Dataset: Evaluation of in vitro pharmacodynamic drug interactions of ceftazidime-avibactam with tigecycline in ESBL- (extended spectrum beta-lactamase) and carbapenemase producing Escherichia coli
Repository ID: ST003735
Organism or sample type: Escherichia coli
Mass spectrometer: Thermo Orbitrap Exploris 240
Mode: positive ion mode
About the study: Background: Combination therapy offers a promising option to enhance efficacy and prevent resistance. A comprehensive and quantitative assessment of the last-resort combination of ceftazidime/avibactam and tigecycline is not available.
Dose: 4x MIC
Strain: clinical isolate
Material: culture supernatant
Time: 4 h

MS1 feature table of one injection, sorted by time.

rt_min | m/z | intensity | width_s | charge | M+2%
5.84 | 237.1235 | 1.7e6 | 10 | 1 | -
5.84 | 577.2973 | 1.3e6 | 10 | 1 | -
5.84 | 592.3333 | 8.1e5 | 9 | 1 | -
5.85 | 356.1579 | 2.0e6 | 8 | - | -
5.85 | 228.4171 | 8.8e5 | 9 | - | -
5.87 | 72.0806 | 2.0e6 | 6 | - | -
5.87 | 416.1577 | 4.9e5 | 7 | - | -
5.88 | 441.2341 | 2.3e6 | 13 | 1 | -
5.88 | 169.1334 | 1.4e6 | 9 | - | -
5.88 | 340.1840 | 1.3e6 | 8 | 1 | -
5.88 | 237.1205 | 1.0e6 | 5 | - | -
5.88 | 390.2344 | 7.4e5 | 6 | - | -
5.88 | 253.0946 | 7.4e5 | 7 | - | -
5.90 | 70.0637 | 4.2e6 | 4 | 1 | -
5.90 | 141.0657 | 2.8e6 | 7 | - | -
5.90 | 588.3596 | 2.2e6 | 6 | 1 | -
5.90 | 329.1493 | 1.6e6 | 10 | 1 | -
5.90 | 182.0810 | 1.6e6 | 13 | - | -
5.90 | 296.1683 | 1.5e6 | 7 | - | -
5.90 | 603.3701 | 1.3e6 | 7 | 1 | -
5.90 | 370.1736 | 8.0e5 | 16 | - | -
5.90 | 397.2554 | 5.1e5 | 8 | - | -
5.91 | 374.2283 | 4.7e6 | 7 | 1 | -
5.91 | 215.0968 | 1.9e6 | 9 | 1 | -
5.91 | 348.2026 | 1.3e6 | 6 | - | -
5.91 | 502.3232 | 1.2e6 | 7 | 1 | -
5.91 | 447.2235 | 1.1e6 | 7 | 1 | -
5.91 | 435.2000 | 6.6e5 | 9 | - | -
5.91 | 308.1577 | 6.4e5 | 7 | - | -
5.91 | 74.0598 | 5.1e5 | 5 | - | -
5.93 | 288.1914 | 1.7e6 | 8 | - | -
5.93 | 136.0754 | 1.1e6 | 4 | - | -
5.93 | 427.2548 | 7.9e5 | 10 | - | -
5.93 | 512.2713 | 5.8e5 | 6 | - | -
5.93 | 403.2547 | 5.1e5 | 8 | - | -
5.94 | 500.3074 | 2.9e6 | 7 | 1 | -
5.94 | 574.3438 | 1.9e6 | 8 | 1 | -
5.94 | 302.1496 | 1.7e6 | 6 | 1 | -
5.94 | 566.3166 | 1.2e6 | 7 | 1 | -
5.94 | 273.1554 | 8.8e5 | 17 | - | -
5.94 | 617.3858 | 8.7e5 | 7 | 1 | -
5.94 | 352.1865 | 8.6e5 | 7 | - | -
5.94 | 559.3442 | 8.1e5 | 7 | - | -
5.94 | 398.2475 | 5.4e5 | 15 | - | -
5.96 | 495.2808 | 1.6e6 | 6 | 1 | -
5.96 | 611.3751 | 9.4e5 | 11 | - | -
5.96 | 312.1316 | 7.6e5 | 7 | - | -
5.98 | 152.0539 | 4.5e6 | 4 | - | -
5.98 | 76.0755 | 3.7e6 | 8 | - | -
5.98 | 488.3074 | 3.4e6 | 7 | 1 | -
5.98 | 274.1760 | 3.0e6 | 7 | 1 | -
5.98 | 215.1334 | 1.6e6 | 6 | - | -
5.98 | 144.1018 | 1.3e6 | 8 | - | -
5.98 | 547.3528 | 1.1e6 | 16 | - | -
5.98 | 61.0105 | 1.0e6 | 5 | - | -
5.98 | 630.3161 | 6.6e5 | 6 | - | -
5.98 | 395.1688 | 6.5e5 | 10 | - | -
5.98 | 217.0970 | 6.2e5 | 6 | - | -
5.99 | 397.2443 | 2.5e6 | 13 | - | -
5.99 | 213.1597 | 8.6e5 | 6 | - | -
5.99 | 344.1449 | 7.6e5 | 7 | 1 | -
5.99 | 379.1949 | 5.9e5 | 7 | - | -
6.01 | 357.2129 | 4.7e6 | 7 | 1 | -
6.01 | 131.1177 | 3.6e6 | 8 | 1 | -
6.01 | 472.2844 | 1.2e6 | 22 | - | -
6.01 | 120.0653 | 1.1e6 | 29 | - | -
6.01 | 681.3837 | 7.6e5 | 7 | 1 | -
6.01 | 114.0912 | 5.9e5 | 10 | - | -
6.02 | 578.3210 | 2.5e6 | 8 | 1 | -
6.02 | 355.1610 | 1.1e6 | 7 | - | -
6.02 | 603.3162 | 8.8e5 | 6 | - | -
6.02 | 706.3790 | 6.3e5 | 8 | 1 | -
6.04 | 173.1283 | 5.9e6 | 8 | 1 | -
6.04 | 543.3130 | 1.4e6 | 11 | 1 | -
6.04 | 248.1076 | 1.3e6 | 7 | - | -
6.04 | 248.1104 | 1.1e6 | 7 | - | -
6.04 | 643.3474 | 1.0e6 | 7 | 1 | -
6.04 | 152.0623 | 8.2e5 | 6 | - | -
6.04 | 61.7781 | 6.4e5 | 7 | - | -
6.04 | 72.0795 | 5.4e5 | 13 | - | -
6.04 | 66.2535 | 5.4e5 | 5 | - | -
6.05 | 471.2808 | 4.8e6 | 21 | - | -
6.05 | 721.3223 | 3.1e6 | 7 | 1 | 14
6.05 | 471.2921 | 1.9e6 | 7 | 1 | -
6.05 | 358.1606 | 1.6e6 | 8 | 1 | -
6.05 | 737.2960 | 8.6e5 | 7 | - | -
6.05 | 376.1528 | 5.9e5 | 10 | - | -
6.05 | 601.2638 | 5.5e5 | 5 | - | -
6.07 | 552.2513 | 6.2e6 | 6 | 1 | 7
6.07 | 372.1560 | 6.1e6 | 9 | 1 | 6
6.07 | 655.3141 | 3.2e6 | 6 | 1 | -
6.07 | 511.2868 | 3.0e6 | 10 | 1 | -
6.07 | 628.3000 | 8.4e5 | 7 | 1 | -
6.09 | 532.2793 | 1.9e6 | 8 | 1 | -
6.09 | 150.0618 | 1.7e6 | 11 | - | -
6.09 | 575.3212 | 1.7e6 | 8 | 1 | -
6.09 | 677.2961 | 1.7e6 | 6 | 1 | -
6.09 | 138.0548 | 1.4e6 | 11 | - | -
6.09 | 445.2652 | 7.2e5 | 7 | - | -
6.09 | 693.2700 | 6.7e5 | 5 | - | -
6.09 | 401.1848 | 5.4e5 | 6 | 1 | -
6.10 | 344.1037 | 4.3e6 | 6 | 1 | 10
6.10 | 520.2793 | 4.1e6 | 11 | 1 | 6
6.10 | 378.2019 | 3.3e6 | 9 | 1 | -
6.10 | 328.1297 | 2.6e6 | 6 | 1 | -
6.10 | 151.0575 | 2.1e6 | 13 | - | -
6.10 | 129.1021 | 1.1e6 | 13 | - | -
6.10 | 157.0969 | 1.1e6 | 14 | - | -
6.10 | 257.1494 | 1.0e6 | 58 | 1 | -
6.10 | 611.2882 | 9.4e5 | 5 | - | -
6.10 | 226.0821 | 7.0e5 | 21 | - | -
6.10 | 633.2703 | 6.2e5 | 4 | - | -
6.10 | 549.2428 | 5.3e5 | 9 | - | -
6.12 | 591.3161 | 5.9e6 | 6 | 1 | -
6.12 | 102.0548 | 3.9e6 | 12 | - | -
6.12 | 330.2019 | 3.8e6 | 7 | 1 | -
6.12 | 61.0105 | 2.9e6 | 11 | - | -
6.12 | 657.3245 | 2.0e6 | 6 | 1 | -
6.12 | 138.0484 | 1.7e6 | 11 | - | -
6.12 | 667.3769 | 1.4e6 | 9 | 1 | -
6.12 | 531.2951 | 1.3e6 | 5 | - | -
6.12 | 613.2981 | 1.2e6 | 5 | - | -
6.12 | 316.1975 | 1.1e6 | 8 | - | -
6.12 | 87.0261 | 9.9e5 | 12 | - | -
6.12 | 519.2553 | 9.6e5 | 10 | 1 | -
6.12 | 352.0206 | 7.9e5 | 8 | - | -
6.12 | 673.2974 | 5.7e5 | 8 | - | -
6.12 | 689.3569 | 5.0e5 | 11 | - | -
6.13 | 251.1136 | 1.4e6 | 8 | - | -
6.13 | 400.1861 | 1.1e6 | 7 | - | -
6.13 | 197.1282 | 8.8e5 | 12 | - | -
6.13 | 109.0631 | 8.0e5 | 10 | - | -
6.13 | 481.2053 | 6.1e5 | 11 | 1 | -
6.13 | 663.3703 | 5.9e5 | 7 | 1 | -
6.13 | 505.2762 | 5.3e5 | 7 | - | -
6.15 | 211.1439 | 2.7e6 | 7 | 1 | -
6.15 | 150.0548 | 2.1e6 | 10 | - | -
6.15 | 183.1490 | 1.7e6 | 7 | - | -
6.15 | 151.0551 | 1.2e6 | 11 | - | -
6.15 | 245.1493 | 1.2e6 | 8 | - | -
6.15 | 150.0828 | 7.2e5 | 7 | - | -
6.15 | 615.3701 | 7.0e5 | 6 | - | -
6.15 | 228.4177 | 7.0e5 | 16 | - | -
6.15 | 609.2997 | 6.4e5 | 5 | - | -
6.15 | 74.0599 | 6.2e5 | 21 | - | -
6.15 | 71.5444 | 5.8e5 | 7 | - | -
6.15 | 134.0310 | 5.3e5 | 10 | - | -
6.15 | 527.1927 | 4.9e5 | 12 | - | -
6.16 | 308.1576 | 5.7e6 | 7 | 1 | -
6.16 | 470.2967 | 3.0e6 | 8 | 1 | -
6.16 | 593.3258 | 2.7e6 | 5 | 1 | -
6.16 | 491.2498 | 2.5e6 | 7 | 1 | -
6.16 | 287.1731 | 2.0e6 | 7 | - | -
6.16 | 645.3807 | 1.4e6 | 8 | 1 | -
6.16 | 511.3231 | 1.2e6 | 7 | 1 | -
6.16 | 500.3074 | 1.2e6 | 8 | - | -
6.16 | 320.1965 | 1.1e6 | 7 | - | -
6.16 | 150.0324 | 6.3e5 | 13 | - | -
6.16 | 302.2071 | 6.1e5 | 15 | - | -
6.16 | 728.4178 | 5.4e5 | 5 | - | -
6.18 | 348.2027 | 6.5e6 | 14 | 1 | -
6.18 | 483.2919 | 5.1e5 | 22 | - | -
6.18 | 438.1744 | 5.0e5 | 10 | - | -
6.19 | 457.2653 | 1.8e6 | 20 | - | -
6.19 | 352.1864 | 1.5e6 | 6 | 1 | -
6.19 | 313.1213 | 8.1e5 | 7 | - | -
6.19 | 204.1361 | 7.0e5 | 8 | - | -
6.19 | 231.0973 | 5.1e5 | 11 | - | -
6.21 | 443.2496 | 4.4e6 | 12 | 1 | -
6.21 | 400.2187 | 2.8e6 | 10 | 1 | -
6.21 | 574.3437 | 2.4e6 | 17 | 1 | -
6.21 | 556.3334 | 1.1e6 | 10 | 1 | -
6.21 | 185.1283 | 7.6e5 | 9 | - | -
6.21 | 465.2315 | 6.7e5 | 12 | 1 | -
6.21 | 308.1237 | 5.4e5 | 6 | - | -
6.22 | 60.0555 | 1.2e6 | 3 | - | -
6.24 | 157.1333 | 2.4e6 | 9 | 1 | -
6.24 | 588.3593 | 1.0e6 | 6 | 1 | -
6.24 | 369.2493 | 9.9e5 | 10 | 1 | -
6.24 | 683.3708 | 9.6e5 | 16 | 1 | -
6.24 | 203.1451 | 5.4e5 | 6 | - | -
6.26 | 599.3753 | 1.2e6 | 6 | 1 | -
6.26 | 555.2442 | 1.1e6 | 13 | 1 | -
6.26 | 733.4329 | 7.4e5 | 6 | 1 | -
6.26 | 586.3632 | 6.8e5 | 10 | - | -
6.26 | 412.1837 | 6.8e5 | 7 | - | -
6.26 | 396.2104 | 6.7e5 | 6 | - | -
6.26 | 433.2766 | 6.0e5 | 5 | - | -
6.29 | 209.1283 | 2.7e6 | 10 | 1 | -
6.29 | 60.0555 | 2.1e6 | 4 | - | -
6.29 | 508.2871 | 9.6e5 | 6 | 1 | -
6.29 | 471.2207 | 8.0e5 | 14 | - | -
6.29 | 473.2824 | 6.9e5 | 6 | 1 | -
6.29 | 674.3862 | 6.6e5 | 7 | - | -
6.29 | 227.1519 | 6.5e5 | 9 | - | -
6.30 | 414.2344 | 3.8e6 | 10 | 1 | -
6.32 | 419.2609 | 1.1e6 | 9 | - | -
6.32 | 456.2084 | 8.2e5 | 6 | - | -
6.32 | 452.1902 | 7.7e5 | 14 | - | -
6.32 | 399.2235 | 6.3e5 | 14 | - | -
6.33 | 449.2390 | 4.8e6 | 13 | 1 | -
6.33 | 585.3598 | 2.2e6 | 10 | - | -
6.33 | 200.1028 | 1.2e6 | 16 | 1 | -
6.33 | 431.2495 | 9.1e5 | 6 | - | -
6.33 | 487.1947 | 8.9e5 | 15 | 1 | -
6.33 | 429.2704 | 8.5e5 | 11 | 1 | -
6.33 | 436.2163 | 7.3e5 | 15 | - | -
6.33 | 229.1181 | 5.2e5 | 12 | - | -
6.35 | 145.1082 | 5.2e6 | 7 | 1 | -
6.35 | 226.1297 | 3.7e6 | 6 | 1 | -
6.35 | 441.2340 | 2.8e6 | 19 | 1 | -
6.35 | 215.1327 | 1.1e6 | 10 | - | -
6.35 | 215.1456 | 1.1e6 | 9 | - | -
6.35 | 174.1123 | 9.9e5 | 27 | - | -
6.35 | 90.0548 | 8.7e5 | 5 | - | -
6.35 | 172.0967 | 8.5e5 | 10 | - | -
6.35 | 102.0548 | 7.9e5 | 12 | - | -
6.35 | 217.1427 | 7.0e5 | 9 | - | -
6.36 | 320.1713 | 4.7e6 | 7 | 1 | -
6.36 | 582.3237 | 2.7e6 | 9 | 1 | 6
6.36 | 130.0497 | 1.7e6 | 10 | - | -
6.36 | 472.2759 | 7.9e5 | 8 | - | -
6.36 | 191.1178 | 7.5e5 | 6 | - | -
6.38 | 120.0806 | 5.2e6 | 28 | - | -
6.38 | 491.2496 | 3.7e6 | 7 | 1 | -
6.38 | 719.4173 | 2.7e6 | 6 | 1 | 8
6.38 | 741.3990 | 1.1e6 | 6 | 1 | -
6.38 | 638.3385 | 9.7e5 | 6 | 1 | -
6.38 | 157.0969 | 8.4e5 | 9 | - | -
6.38 | 757.3733 | 6.1e5 | 6 | - | -
6.39 | 398.1684 | 5.0e6 | 8 | 1 | 8
6.39 | 382.1945 | 4.6e6 | 8 | 1 | -
6.39 | 243.1337 | 2.7e6 | 26 | 1 | -
6.39 | 380.1925 | 2.0e6 | 9 | 1 | -
6.39 | 361.2096 | 5.6e5 | 6 | - | -
6.39 | 645.4169 | 5.1e5 | 6 | - | -
6.41 | 444.2447 | 1.0e6 | 9 | - | -
6.41 | 212.0374 | 8.7e5 | 6 | - | -
6.41 | 169.1334 | 5.6e5 | 12 | - | -
6.41 | 215.1333 | 5.6e5 | 20 | - | -
6.42 | 187.1439 | 4.9e6 | 12 | 1 | -
6.42 | 281.1492 | 3.2e6 | 7 | 1 | -
6.42 | 271.1052 | 1.1e6 | 9 | - | -
6.42 | 74.0586 | 6.1e5 | 12 | - | -
6.42 | 554.3176 | 4.9e5 | 17 | - | -
6.44 | 255.1312 | 3.8e6 | 9 | 1 | -
6.44 | 74.0599 | 2.3e6 | 8 | - | -
6.44 | 126.0772 | 2.0e6 | 7 | - | -
6.44 | 233.1431 | 1.8e6 | 6 | - | -
6.44 | 234.1465 | 1.5e6 | 10 | - | -
6.44 | 366.2020 | 9.3e5 | 7 | - | -
6.44 | 233.1593 | 8.0e5 | 7 | - | -
6.46 | 71.0683 | 5.5e5 | 16 | - | -
6.47 | 392.1847 | 5.0e6 | 6 | 1 | -
6.47 | 97.0759 | 8.0e5 | 13 | - | -
6.47 | 397.2554 | 5.6e5 | 14 | - | -
6.49 | 488.2528 | 5.3e5 | 23 | - | -
6.49 | 414.1666 | 5.0e5 | 7 | - | -
6.50 | 90.0548 | 9.3e5 | 28 | - | -
6.50 | 346.1969 | 8.8e5 | 10 | - | -
6.52 | 320.1965 | 6.5e6 | 14 | 1 | -
6.52 | 456.2448 | 1.6e6 | 7 | 1 | -
6.52 | 462.2320 | 1.0e6 | 9 | 1 | -
6.52 | 313.1215 | 7.0e5 | 7 | - | -
6.52 | 530.3178 | 6.2e5 | 21 | - | -
6.53 | 521.2712 | 1.6e6 | 6 | 1 | -
6.53 | 76.0940 | 1.2e6 | 5 | - | -
6.53 | 214.1548 | 8.6e5 | 12 | - | -
6.53 | 419.2498 | 8.6e5 | 7 | - | -
6.53 | 556.3333 | 6.3e5 | 12 | - | -
6.53 | 387.2597 | 5.5e5 | 7 | - | -
6.55 | 376.1861 | 2.2e6 | 8 | 1 | -
6.55 | 416.1789 | 1.2e6 | 6 | - | -
6.55 | 432.1527 | 7.2e5 | 7 | 1 | -
6.57 | 118.0831 | 1.3e6 | 5 | - | -
6.57 | 148.0966 | 1.2e6 | 18 | - | -
6.57 | 455.2495 | 9.3e5 | 10 | 1 | -
6.57 | 478.2057 | 6.9e5 | 9 | - | -
6.58 | 353.1792 | 1.2e6 | 7 | - | -
6.58 | 241.1545 | 1.0e6 | 30 | - | -
6.58 | 199.1076 | 8.4e5 | 11 | - | -
6.58 | 369.1531 | 8.3e5 | 7 | - | -
6.58 | 598.3183 | 6.6e5 | 10 | - | -
6.58 | 175.1075 | 6.3e5 | 9 | - | -
6.58 | 118.1032 | 5.8e5 | 6 | - | -
6.58 | 289.1156 | 4.9e5 | 10 | - | -
6.60 | 331.1973 | 3.8e6 | 7 | 1 | -
6.60 | 412.1823 | 1.5e6 | 7 | 1 | -
6.60 | 529.2613 | 1.0e6 | 6 | - | -
6.61 | 245.1606 | 1.5e6 | 6 | - | -
6.61 | 448.2761 | 1.4e6 | 6 | 1 | -
6.63 | 529.2973 | 3.0e6 | 6 | 1 | -
6.63 | 119.0831 | 1.4e6 | 11 | - | -
6.63 | 83.0490 | 1.4e6 | 7 | - | -
6.63 | 288.1915 | 9.6e5 | 13 | - | -
6.63 | 435.2812 | 7.5e5 | 4 | - | -
6.63 | 82.0650 | 7.1e5 | 7 | - | -
6.63 | 619.3652 | 5.9e5 | 6 | 1 | -
6.63 | 607.3654 | 5.3e5 | 6 | - | -
6.63 | 316.2227 | 5.0e5 | 39 | - | -
6.64 | 318.2020 | 4.7e6 | 11 | - | -
6.64 | 326.1683 | 3.9e6 | 6 | 1 | -
6.64 | 342.1423 | 3.0e6 | 6 | 1 | -
6.64 | 421.2654 | 2.1e6 | 6 | 1 | -
6.64 | 518.3179 | 1.5e6 | 7 | 1 | -
6.64 | 405.1556 | 1.1e6 | 7 | - | -
6.64 | 287.1792 | 1.0e6 | 7 | - | -
6.64 | 317.1896 | 1.0e6 | 27 | - | -
6.64 | 173.1283 | 8.3e5 | 25 | - | -
6.64 | 308.1577 | 8.2e5 | 7 | - | -
6.64 | 403.2546 | 8.1e5 | 5 | - | -
6.64 | 551.2794 | 5.9e5 | 7 | - | -
6.64 | 629.3475 | 5.8e5 | 5 | - | -
6.64 | 516.3022 | 5.4e5 | 8 | - | -
6.64 | 377.2391 | 5.3e5 | 4 | - | -
6.64 | 542.3178 | 5.1e5 | 8 | - | -
6.66 | 76.0940 | 2.6e6 | 7 | - | -
6.66 | 661.3757 | 1.2e6 | 5 | 1 | -
6.66 | 338.1682 | 1.2e6 | 9 | - | -
6.66 | 118.0897 | 1.1e6 | 12 | - | -
6.66 | 324.1317 | 8.2e5 | 8 | - | -
6.66 | 118.0911 | 6.4e5 | 11 | - | -
6.66 | 403.1396 | 5.5e5 | 7 | - | -
6.66 | 643.3646 | 5.0e5 | 6 | - | -
6.67 | 118.0885 | 3.1e6 | 7 | - | -
6.67 | 118.0889 | 2.3e6 | 7 | - | -
6.67 | 354.1424 | 8.4e5 | 8 | - | -
6.67 | 396.1528 | 6.4e5 | 6 | - | -
6.67 | 673.3753 | 6.4e5 | 5 | - | -
6.67 | 445.2652 | 5.8e5 | 5 | - | -
6.67 | 523.2756 | 5.2e5 | 6 | - | -
6.69 | 123.1028 | 3.2e6 | 14 | - | -
6.69 | 245.1494 | 1.1e6 | 10 | - | -
6.69 | 401.2867 | 9.9e5 | 18 | - | -
6.69 | 380.1789 | 9.0e5 | 7 | - | -
6.69 | 73.0777 | 8.9e5 | 9 | - | -
6.69 | 313.1325 | 8.5e5 | 13 | - | -
6.69 | 405.2239 | 6.9e5 | 6 | - | -
6.69 | 454.3020 | 6.6e5 | 18 | - | -
6.69 | 721.3866 | 6.3e5 | 7 | - | -
6.69 | 705.3530 | 5.7e5 | 6 | - | -
6.69 | 557.3283 | 5.4e5 | 14 | - | -
6.69 | 84.0806 | 5.2e5 | 22 | - | -
6.69 | 120.0927 | 5.0e5 | 10 | - | -
6.70 | 316.1863 | 6.4e6 | 26 | - | -
6.70 | 300.2027 | 4.4e6 | 9 | 1 | -
6.70 | 553.3337 | 2.3e6 | 16 | 1 | -
6.70 | 383.2398 | 1.5e6 | 7 | 1 | -
6.70 | 156.0766 | 1.3e6 | 7 | - | -
6.70 | 429.2706 | 1.2e6 | 6 | 1 | -
6.70 | 475.2214 | 1.1e6 | 5 | - | -
6.70 | 683.3711 | 9.3e5 | 10 | 1 | -
6.70 | 600.3339 | 8.8e5 | 9 | 1 | -
6.70 | 319.2053 | 8.7e5 | 11 | - | -
6.70 | 245.1242 | 7.2e5 | 20 | - | -
6.70 | 251.1136 | 6.0e5 | 11 | - | -
6.70 | 399.1870 | 5.1e5 | 6 | - | -
6.72 | 76.0940 | 2.7e6 | 5 | - | -
6.72 | 181.0970 | 1.6e6 | 9 | - | -
6.74 | 344.1449 | 4.4e6 | 6 | 1 | -
6.74 | 305.1128 | 1.4e6 | 6 | - | -
6.74 | 178.0861 | 1.4e6 | 7 | - | -
6.74 | 366.1268 | 1.2e6 | 6 | - | -
6.74 | 116.0527 | 1.1e6 | 7 | - | -
6.74 | 382.1006 | 5.6e5 | 6 | - | -
6.75 | 116.0678 | 5.1e6 | 5 | - | -
6.75 | 459.2080 | 2.6e6 | 5 | 1 | -
6.75 | 483.1690 | 7.9e5 | 4 | - | -
6.77 | 198.1235 | 4.5e6 | 10 | 1 | -
6.77 | 484.2872 | 3.0e6 | 7 | 1 | -
6.77 | 131.0813 | 6.5e5 | 14 | - | -
6.77 | 171.1126 | 5.4e5 | 12 | - | -
6.78 | 431.2495 | 6.9e5 | 14 | - | -
6.78 | 343.2337 | 5.6e5 | 6 | - | -
6.78 | 669.3553 | 5.5e5 | 8 | - | -
6.80 | 74.0784 | 7.3e5 | 6 | - | -
6.81 | 292.1652 | 5.4e6 | 7 | 1 | -
6.81 | 116.0529 | 4.1e6 | 8 | - | -
6.81 | 260.1602 | 3.0e6 | 7 | 1 | -
6.81 | 200.1140 | 2.7e6 | 7 | - | -
6.81 | 282.1420 | 1.1e6 | 6 | - | -
6.81 | 375.2235 | 7.4e5 | 7 | - | -
6.83 | 461.2600 | 5.0e6 | 6 | 1 | -
6.83 | 228.1452 | 4.4e6 | 6 | 1 | -
6.83 | 519.2530 | 3.2e6 | 6 | 1 | -
6.83 | 330.2019 | 2.5e6 | 6 | 1 | -
6.83 | 535.2265 | 1.5e6 | 7 | 1 | -
6.83 | 376.1896 | 1.3e6 | 6 | - | -
6.83 | 568.3081 | 8.9e5 | 8 | - | -
6.83 | 483.2420 | 6.6e5 | 5 | - | -
6.84 | 274.1758 | 4.8e6 | 6 | 1 | -
6.84 | 116.0871 | 4.2e6 | 7 | - | -
6.84 | 275.2074 | 3.4e6 | 41 | - | -
6.84 | 116.0645 | 2.4e6 | 9 | - | -
6.84 | 116.0764 | 1.9e6 | 10 | - | -
6.84 | 514.1714 | 1.3e6 | 8 | 1 | -
6.84 | 399.1082 | 9.9e5 | 7 | - | -
6.84 | 296.1575 | 8.6e5 | 6 | - | -
6.84 | 199.1438 | 8.4e5 | 6 | - | -
6.84 | 71.0620 | 8.1e5 | 18 | - | -
